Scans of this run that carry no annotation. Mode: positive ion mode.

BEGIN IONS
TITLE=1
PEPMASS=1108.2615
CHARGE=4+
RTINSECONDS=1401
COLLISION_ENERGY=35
1438.4519 100
1079.0601 36
1074.7565 35
1401.1288 28
1070.4004 24
1432.5952 23
1072.0522 19
1400.5137 19
1394.8573 16
1067.9507 14
1362.6267 7
1046.3180 7
1439.3567 7
1065.9779 6
END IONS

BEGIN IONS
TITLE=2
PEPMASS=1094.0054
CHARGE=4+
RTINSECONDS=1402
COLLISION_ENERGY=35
1419.5968 100
1381.8319 50
1060.5303 32
1064.9418 24
1058.0272 17
1053.5706 15
1418.9413 14
1413.8016 13
1056.0875 12
1365.0756 10
1376.5272 10
1344.1693 10
1370.2461 10
1375.6407 9
END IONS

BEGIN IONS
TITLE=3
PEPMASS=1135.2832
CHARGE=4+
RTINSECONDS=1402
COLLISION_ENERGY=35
1475.2957 100
1437.4663 55
1106.8604 53
1438.1588 47
1476.0463 42
1102.8995 34
1102.1451 27
1469.2755 23
1099.7048 22
1098.0557 22
1431.7972 20
1400.3029 17
1463.4789 16
1074.4061 15
END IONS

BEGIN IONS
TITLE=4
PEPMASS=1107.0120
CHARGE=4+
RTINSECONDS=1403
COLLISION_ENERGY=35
1437.8885 100
1074.3160 38
1400.2876 36
1078.7194 24
1431.9401 18
1071.9777 16
1432.5800 12
1426.2535 12
1381.3402 12
1067.4559 11
1394.4049 11
1419.6537 11
1069.6919 11
1388.4384 10
END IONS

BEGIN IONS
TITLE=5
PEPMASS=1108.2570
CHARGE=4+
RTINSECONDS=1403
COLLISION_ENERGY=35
1438.5708 100
1400.6799 39
1074.7239 32
1079.1470 29
1432.9917 18
1070.3716 17
1394.7847 13
1072.0231 11
1067.9485 9
1419.8494 7
1389.2343 7
1061.3521 6
1063.4670 6
1427.0726 6
END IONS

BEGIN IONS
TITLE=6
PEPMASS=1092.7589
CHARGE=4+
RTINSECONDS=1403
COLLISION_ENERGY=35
1418.6758 100
1419.3151 76
1060.0986 60
1381.2090 57
1413.0934 48
1064.4856 42
1055.8782 24
1057.4521 23
1053.0017 21
1414.0450 13
1369.0487 13
1406.7394 11
1343.3878 11
1342.0709 11
END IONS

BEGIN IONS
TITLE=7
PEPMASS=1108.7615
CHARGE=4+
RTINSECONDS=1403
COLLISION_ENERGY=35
1438.9222 100
1401.1075 35
1075.0964 26
1079.4149 22
1432.9318 18
1070.7527 16
1072.6334 12
1395.4850 11
1068.1526 10
1433.6683 8
1389.4730 7
1401.9210 6
1427.1400 6
1046.6272 5
END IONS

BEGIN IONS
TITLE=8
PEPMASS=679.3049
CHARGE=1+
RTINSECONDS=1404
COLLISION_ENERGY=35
647.2093 100
522.1760 31
464.2551 17
490.1833 15
629.2007 15
508.1956 8
643.1998 6
401.2420 5
603.1765 5
611.2136 5
END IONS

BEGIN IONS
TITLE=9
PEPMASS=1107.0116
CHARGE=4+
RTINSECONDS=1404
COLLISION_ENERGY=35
1437.9008 100
1078.6555 28
1074.3175 20
1399.9778 20
1394.3086 15
1071.6462 13
1069.8577 12
1067.1581 10
1419.7054 9
1432.3357 9
1062.9491 7
1438.8412 6
1383.0201 6
1309.4896 5
END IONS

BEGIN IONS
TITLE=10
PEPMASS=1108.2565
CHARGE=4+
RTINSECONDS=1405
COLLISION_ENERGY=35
1438.4324 100
1400.7590 32
1432.7661 28
1070.3768 23
1079.1467 21
1074.6460 18
1067.8157 16
1395.1555 12
1066.0767 9
1072.2948 8
1063.6353 8
1426.8965 7
1075.2886 7
1383.2721 7
END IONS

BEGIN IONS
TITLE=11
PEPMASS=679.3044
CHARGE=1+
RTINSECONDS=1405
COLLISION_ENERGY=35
647.2241 100
522.1574 30
464.1422 16
490.1282 14
629.1624 14
508.0629 8
611.1489 6
643.0525 6
603.1467 5
401.1926 4
END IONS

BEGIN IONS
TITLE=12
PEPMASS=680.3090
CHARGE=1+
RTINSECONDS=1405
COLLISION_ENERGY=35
648.2043 100
523.2755 21
630.2140 14
465.2961 13
491.2302 10
522.3779 8
644.1517 7
612.2608 5
509.0729 4
490.1141 4
END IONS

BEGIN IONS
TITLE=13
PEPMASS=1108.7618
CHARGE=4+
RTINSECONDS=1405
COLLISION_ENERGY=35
1438.9310 100
1401.3368 34
1075.1836 27
1079.3821 24
1432.9967 14
1072.5515 13
1070.6436 13
1068.3790 11
1395.3811 10
1065.9218 9
1046.8164 8
1395.9906 8
1389.3298 8
1400.4862 7
END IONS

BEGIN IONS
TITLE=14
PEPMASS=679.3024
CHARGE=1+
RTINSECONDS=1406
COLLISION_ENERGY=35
647.2097 100
522.1373 31
464.1542 15
490.1957 13
629.2313 12
508.0269 8
643.2122 6
611.2302 6
401.2359 5
603.2290 4
END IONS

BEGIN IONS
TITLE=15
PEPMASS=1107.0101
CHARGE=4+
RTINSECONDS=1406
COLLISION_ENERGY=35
1437.7247 100
1400.1946 39
1074.4231 39
1394.3966 30
1078.6412 27
1438.4249 25
1070.0676 19
1431.8973 16
1426.2853 15
1071.7463 15
1419.6045 13
1067.3806 11
1366.5509 9
1050.4680 8
END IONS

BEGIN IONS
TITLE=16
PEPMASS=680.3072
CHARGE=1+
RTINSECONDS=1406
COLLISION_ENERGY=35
648.1563 100
523.1454 23
630.1530 14
465.3221 13
491.2003 10
522.2574 8
644.3221 6
509.0092 5
612.1495 5
604.3264 4
END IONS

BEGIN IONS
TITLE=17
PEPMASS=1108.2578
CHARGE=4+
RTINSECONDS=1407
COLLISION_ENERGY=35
1438.3304 100
1400.8029 53
1438.9648 50
1074.9211 45
1079.0684 35
1395.0223 28
1432.3612 14
1067.9163 13
1070.3247 12
1389.2258 11
1072.1494 11
1433.0797 11
1429.1385 8
1420.1466 8
END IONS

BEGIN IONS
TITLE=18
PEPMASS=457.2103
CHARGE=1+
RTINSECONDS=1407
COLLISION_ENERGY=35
209.2019 100
438.9596 67
191.1431 63
421.0670 20
440.1731 15
151.1524 8
430.1261 8
394.7865 7
420.4066 6
442.1700 6
163.0785 6
443.2840 5
422.3622 5
END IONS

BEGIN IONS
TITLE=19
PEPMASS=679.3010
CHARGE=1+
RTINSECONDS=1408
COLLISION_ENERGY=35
647.1749 100
522.1760 33
464.3074 16
490.1566 13
629.1897 13
507.9979 9
643.1929 7
611.1498 5
401.2457 4
END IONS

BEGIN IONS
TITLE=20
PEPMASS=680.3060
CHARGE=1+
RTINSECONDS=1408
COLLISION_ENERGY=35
648.1746 100
523.1920 24
630.0754 14
465.1866 13
491.1614 11
644.2485 7
522.1985 6
509.0599 6
464.1620 5
612.1866 5
604.2018 4
END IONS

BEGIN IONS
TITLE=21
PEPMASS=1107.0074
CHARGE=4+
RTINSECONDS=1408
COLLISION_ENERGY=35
1437.9015 100
1074.2542 48
1400.0861 37
1078.7581 31
1069.7577 18
1071.7406 13
1426.0594 10
1394.6530 10
1432.2018 9
1383.2642 8
1060.8915 8
1420.0280 7
1394.0524 6
1046.3201 6
END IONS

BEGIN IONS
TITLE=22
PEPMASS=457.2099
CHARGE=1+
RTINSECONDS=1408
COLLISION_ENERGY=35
439.0295 100
191.2075 45
209.1411 42
421.0912 17
440.2295 7
414.0294 5
430.2034 5
395.3587 5
END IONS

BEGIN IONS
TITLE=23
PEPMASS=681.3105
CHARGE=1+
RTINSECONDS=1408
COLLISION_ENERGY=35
649.1683 100
524.3010 21
631.1457 15
523.3038 10
466.3561 10
492.2617 9
645.3039 7
613.2315 5
510.0681 5
465.2603 5
491.2049 4
END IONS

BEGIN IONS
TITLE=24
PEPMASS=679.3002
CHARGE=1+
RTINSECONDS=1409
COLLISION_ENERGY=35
647.1496 100
522.1782 33
464.2038 16
490.1583 15
629.1356 15
508.0510 9
643.2132 8
611.2073 5
401.2791 5
603.2855 4
END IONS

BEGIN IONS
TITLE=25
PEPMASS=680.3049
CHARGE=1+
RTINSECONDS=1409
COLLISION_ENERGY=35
648.1634 100
523.1463 24
630.2065 14
465.3195 12
491.1683 9
522.2518 8
644.1086 7
509.0552 6
612.2455 5
END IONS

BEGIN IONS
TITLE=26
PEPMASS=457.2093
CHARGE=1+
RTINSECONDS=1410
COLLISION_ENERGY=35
438.9948 100
191.1487 40
209.1414 26
421.0110 26
133.1163 5
403.1796 4
END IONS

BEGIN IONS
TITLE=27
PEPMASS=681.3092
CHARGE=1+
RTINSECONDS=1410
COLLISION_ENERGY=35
649.0955 100
524.1665 18
631.2534 13
466.2127 10
523.2458 9
492.2017 8
645.1397 6
510.0773 6
465.2958 5
491.3156 4
522.2239 4
END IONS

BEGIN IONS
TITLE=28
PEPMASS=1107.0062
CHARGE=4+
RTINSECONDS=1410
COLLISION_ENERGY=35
1437.8706 100
1074.2476 40
1078.5813 38
1400.3511 32
1399.7095 24
1067.4420 19
1069.9678 15
1431.7145 15
1071.5822 14
1065.3282 12
1063.2356 10
1388.4531 10
1419.6449 9
1046.2854 9
END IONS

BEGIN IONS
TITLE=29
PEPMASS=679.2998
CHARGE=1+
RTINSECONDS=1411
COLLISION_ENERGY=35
647.1876 100
522.1660 31
464.1963 18
490.1129 14
629.1943 13
508.1077 9
643.1387 8
611.1844 6
401.2108 4
END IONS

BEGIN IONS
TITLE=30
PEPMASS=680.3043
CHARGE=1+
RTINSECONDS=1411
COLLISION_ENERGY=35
648.1559 100
523.1993 26
630.2993 13
465.1763 12
491.1548 9
522.1856 7
509.1220 7
644.2465 6
612.2659 6
604.2943 5
464.1843 4
END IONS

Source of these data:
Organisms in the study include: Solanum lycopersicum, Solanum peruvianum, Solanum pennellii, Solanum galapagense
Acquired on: LTQ-FT (Thermo Fisher Scientific)
Sample: cultivar: Furikoma; organism: Solanum lycopersicum; tissue: fruit
Dataset: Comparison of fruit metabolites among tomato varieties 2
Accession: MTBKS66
